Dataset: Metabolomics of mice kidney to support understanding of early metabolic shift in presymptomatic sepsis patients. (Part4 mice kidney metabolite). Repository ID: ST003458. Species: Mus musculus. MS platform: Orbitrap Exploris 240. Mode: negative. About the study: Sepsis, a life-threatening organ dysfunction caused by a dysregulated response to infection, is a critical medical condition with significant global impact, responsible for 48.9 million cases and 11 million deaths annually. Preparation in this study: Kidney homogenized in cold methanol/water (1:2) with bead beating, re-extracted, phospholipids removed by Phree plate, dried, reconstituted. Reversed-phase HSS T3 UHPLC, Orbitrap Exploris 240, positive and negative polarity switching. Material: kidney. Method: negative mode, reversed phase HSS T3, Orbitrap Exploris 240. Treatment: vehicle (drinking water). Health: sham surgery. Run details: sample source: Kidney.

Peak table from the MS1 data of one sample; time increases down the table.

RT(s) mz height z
315 312.921 6.5e4 -
315 267.924 6.5e4 -
316 132.868 3.3e5 -
316 134.865 2.7e5 -
317 281.114 1.4e5 -
317 231.871 8.7e4 -
317 193.877 8.3e4 -
317 258.916 6.4e4 -
317 338.859 6.4e4 -
318 462.221 3.8e5 1
318 375.188 7.5e4 -
318 244.028 7.2e4 -
318 375.968 6.5e4 -
319 251.104 3.9e5 1
319 102.949 2.9e5 -
319 233.096 2.7e5 -
319 344.183 2.2e5 -
319 357.961 2.0e5 -
319 321.985 1.4e5 -
319 359.958 1.2e5 -
319 332.014 8.1e4 -
319 350.034 4.8e5 -
319 360.062 4.8e5 -
319 340.005 3.4e5 -
319 342.002 2.4e5 -
319 531.221 2.2e5 1
319 352.030 1.4e5 -
319 341.013 1.0e5 -
319 315.065 1.0e5 -
319 305.036 8.4e4 -
319 343.010 7.4e4 -
319 578.335 6.8e4 -
320 400.231 8.9e4 -
321 343.210 3.6e5 1
321 397.061 3.5e5 1
321 407.933 1.5e5 -
321 427.991 1.1e5 -
321 382.993 9.6e4 -
321 417.962 9.1e4 -
321 277.083 8.1e4 -
321 409.930 7.7e4 -
321 351.055 7.2e4 -
321 372.964 6.7e4 -
321 309.109 3.3e5 -
321 131.035 1.8e5 -
321 295.094 1.5e5 -
321 389.168 9.1e4 -
321 339.838 7.5e4 -
322 292.130 1.3e5 -
322 288.145 7.8e4 -
322 255.900 6.4e4 -
322 316.151 6.3e4 -
323 533.172 1.8e5 -
323 455.155 1.5e5 -
323 330.167 9.0e4 -
323 482.174 7.9e4 -
323 475.242 7.2e4 -
323 390.954 3.0e5 -
323 188.093 2.9e5 1
323 302.066 2.9e5 -
323 400.983 2.4e5 -
323 411.012 1.9e5 -
323 392.951 1.8e5 -
323 266.090 1.7e5 -
323 335.065 1.1e5 -
323 304.063 9.6e4 -
323 134.047 7.2e4 -
324 395.157 4.5e5 1
324 292.167 3.1e5 -
324 170.871 2.2e5 -
324 373.221 1.3e5 -
324 138.907 8.3e4 -
325 397.061 2.3e5 -
325 256.955 1.2e5 -
325 371.071 6.4e4 -
325 183.848 1.9e5 -
325 164.836 1.8e5 -
325 627.845 1.5e5 2
325 187.861 1.5e5 -
325 157.872 1.3e5 -
325 238.858 1.3e5 -
325 185.845 1.2e5 -
325 189.858 1.1e5 -
325 240.855 8.6e4 -
326 265.119 4.3e5 1
326 278.960 2.2e5 -
326 288.989 2.1e5 -
326 314.937 1.6e5 -
326 233.963 1.6e5 -
326 269.940 1.3e5 -
326 304.908 1.1e5 -
326 74.025 1.1e5 -
326 306.905 1.1e5 -
326 387.189 1.0e5 -
326 243.991 1.0e5 -
326 268.931 9.4e4 -
326 316.934 9.0e4 -
326 389.984 8.4e4 -
326 271.937 7.8e4 -
326 324.966 7.4e4 -
326 280.957 6.8e4 -
326 278.046 6.5e4 -
327 127.870 4.9e5 -
327 207.837 2.8e5 -
327 219.845 2.3e5 -
327 197.808 1.5e5 -
327 170.833 1.3e5 -
327 161.850 1.2e5 -
327 257.819 1.1e5 -
327 255.822 9.7e4 -
327 195.811 9.5e4 -
327 209.834 8.7e4 -
327 148.879 8.1e4 -
327 233.096 7.9e4 -
327 129.867 7.5e4 -
327 205.840 2.7e5 -
328 279.099 3.4e5 1
328 180.900 2.5e5 -
328 336.859 2.3e5 -
328 229.874 2.2e5 -
328 326.830 1.2e5 1
328 248.887 8.4e4 -
328 182.897 8.0e4 -
328 238.875 7.8e4 -
328 153.900 7.6e4 -
328 149.887 7.1e4 -
329 137.899 2.9e5 -
329 221.947 2.6e5 -
329 211.918 1.9e5 -
329 221.842 1.6e5 -
329 180.973 1.5e5 -
329 177.957 1.3e5 -
329 167.928 9.3e4 -
329 168.836 8.2e4 -
329 172.830 7.7e4 -
329 197.890 7.7e4 -
329 123.902 9.7e4 -
330 307.016 3.2e5 -
330 385.032 1.3e5 -
330 309.013 1.2e5 -
330 386.118 7.9e4 -
330 499.705 6.8e4 -
330 334.960 6.8e4 -
330 330.022 6.4e4 -
331 217.119 4.9e5 -
331 340.128 2.8e5 -
331 318.167 2.2e5 -
331 321.001 1.8e5 -
331 286.177 1.3e5 -
331 386.039 1.2e5 -
331 360.177 1.1e5 -
331 298.984 8.5e4 -
331 304.151 8.4e4 -
331 188.093 7.4e4 -
331 301.989 7.2e4 -
331 638.916 6.6e4 -
331 435.147 5.2e5 -
331 202.079 4.3e5 1
331 558.161 4.3e5 -
331 475.983 4.2e5 1
331 616.290 4.1e5 -
331 400.178 3.8e5 1
331 607.269 3.7e5 -
331 273.054 3.6e5 -
331 359.055 3.4e5 1
331 442.173 2.8e5 1
331 685.285 2.5e5 1
331 513.163 2.2e5 -
331 326.060 2.0e5 -
331 154.089 1.9e5 -
331 255.044 1.9e5 -
331 437.144 1.8e5 -
331 447.176 1.8e5 -
331 488.178 1.7e5 -
331 603.107 1.7e5 -
331 436.135 1.7e5 -
331 304.079 1.4e5 -
331 229.937 1.4e5 -
331 394.162 1.3e5 -
331 240.109 1.3e5 -
331 486.180 1.1e5 -
331 457.146 1.0e5 -
331 390.149 9.9e4 -
331 305.989 9.9e4 -
331 480.145 9.4e4 -
331 302.080 8.7e4 -
331 262.018 8.4e4 -
331 288.156 8.3e4 -
331 591.106 7.8e4 -
331 630.274 7.5e4 -
331 458.153 7.0e4 -
331 316.057 7.0e4 -
331 429.977 7.0e4 -
332 357.226 3.8e5 -
332 489.166 3.8e5 -
332 297.122 3.0e5 -
332 375.138 2.6e5 -
332 261.146 2.4e5 -
332 171.116 2.1e5 -
332 363.050 1.5e5 -
